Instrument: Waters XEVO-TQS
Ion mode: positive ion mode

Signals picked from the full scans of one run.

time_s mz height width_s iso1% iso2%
174 149.592 2.9e6 7 - -
175 160.473 4.6e6 74 - -
175 143.896 3.7e6 25 - -
175 199.388 3.1e6 5 - -
176 177.242 4.4e6 7 - -
176 140.759 3.9e6 6 - -
176 193.884 3.2e6 12 - -
177 141.463 5.1e6 67 - -
178 200.028 5.8e6 223 - -
178 149.272 5.1e6 26 - -
178 282.915 4.2e6 8 - -
178 427.310 3.9e6 16 - -
178 149.848 3.4e6 11 - -
178 142.743 3.4e6 32 - -
179 58.449 4.3e6 18 - -
179 145.240 4.1e6 28 - -
179 60.881 4.0e6 20 - -
179 129.814 3.8e6 10 - -
179 115.605 3.5e6 19 - -
179 278.690 3.5e6 13 - -
179 301.156 3.4e6 10 - -
179 194.204 3.4e6 8 - -
179 227.102 2.7e6 8 - -
180 300.644 4.6e6 21 - -
180 301.092 4.0e6 38 - -
180 301.220 3.6e6 6 - -
180 87.379 3.6e6 15 - -
180 147.800 3.3e6 26 - -
180 118.229 3.1e6 8 - -
182 97.940 4.6e6 23 - -
182 128.150 4.2e6 10 - -
182 127.702 4.2e6 13 - -
182 116.373 4.1e6 50 - -
182 278.754 4.0e6 10 - -
182 98.324 3.7e6 18 - -
182 61.137 3.5e6 19 - -
182 118.806 3.4e6 10 - -
182 198.748 3.3e6 14 - -
182 283.107 3.2e6 11 - -
182 198.876 3.2e6 9 - -
183 300.516 3.8e6 16 - -
183 141.399 3.8e6 57 - -
183 60.945 3.8e6 30 - -
183 160.409 3.5e6 8 - -
183 103.956 3.4e6 8 - -
183 130.070 3.3e6 39 - -
183 84.755 2.7e6 12 - -
184 95.380 4.3e6 25 - -
184 61.009 3.3e6 4 - -
184 279.010 3.2e6 26 - -
184 148.056 3.2e6 11 - -
184 104.020 3.0e6 8 - -
185 164.313 4.7e6 21 - -
185 142.231 4.2e6 16 - -
185 183.451 3.8e6 12 - -
185 147.672 3.1e6 12 - -
186 133.783 4.4e6 10 - -
186 193.884 4.3e6 5 - -
186 116.053 3.7e6 37 - -
186 282.723 3.5e6 9 - -
186 194.140 3.3e6 9 - -
187 133.719 3.7e6 28 - -
187 117.461 3.7e6 15 - -
187 278.626 3.6e6 12 - -
187 85.011 3.6e6 9 - -
187 198.812 3.5e6 11 - -
187 140.695 3.1e6 8 - -
188 199.836 6.2e6 258 - -
188 140.375 3.9e6 12 - -
188 282.787 3.2e6 4 - -
188 193.307 3.1e6 7 - -
188 191.067 3.1e6 12 - -
189 97.620 3.9e6 13 - -
189 177.306 3.3e6 8 - -
189 166.041 2.9e6 7 - -
190 127.958 3.9e6 25 - -
190 98.196 3.9e6 12 - -
190 140.759 3.7e6 11 - -
190 127.766 3.6e6 24 - -
190 282.467 3.5e6 12 - -
190 282.595 3.4e6 16 - -
191 133.847 4.1e6 42 - -
191 149.656 3.6e6 38 - -
192 115.797 4.2e6 17 - -
192 124.054 3.9e6 65 - -
192 133.591 3.5e6 23 - -
193 128.150 3.9e6 22 - -
193 198.940 3.9e6 7 - -
193 226.782 3.7e6 13 - -
193 144.472 3.6e6 18 - -
193 134.103 3.3e6 8 - -
195 142.679 5.6e6 122 - -
195 58.449 4.9e6 11 - -
195 133.655 3.6e6 24 - -
195 130.134 3.6e6 18 - -
195 184.283 3.5e6 6 - -
196 428.014 3.6e6 21 - -
196 128.214 3.2e6 8 - -
196 96.404 3.2e6 9 - -
196 161.305 3.2e6 4 - -
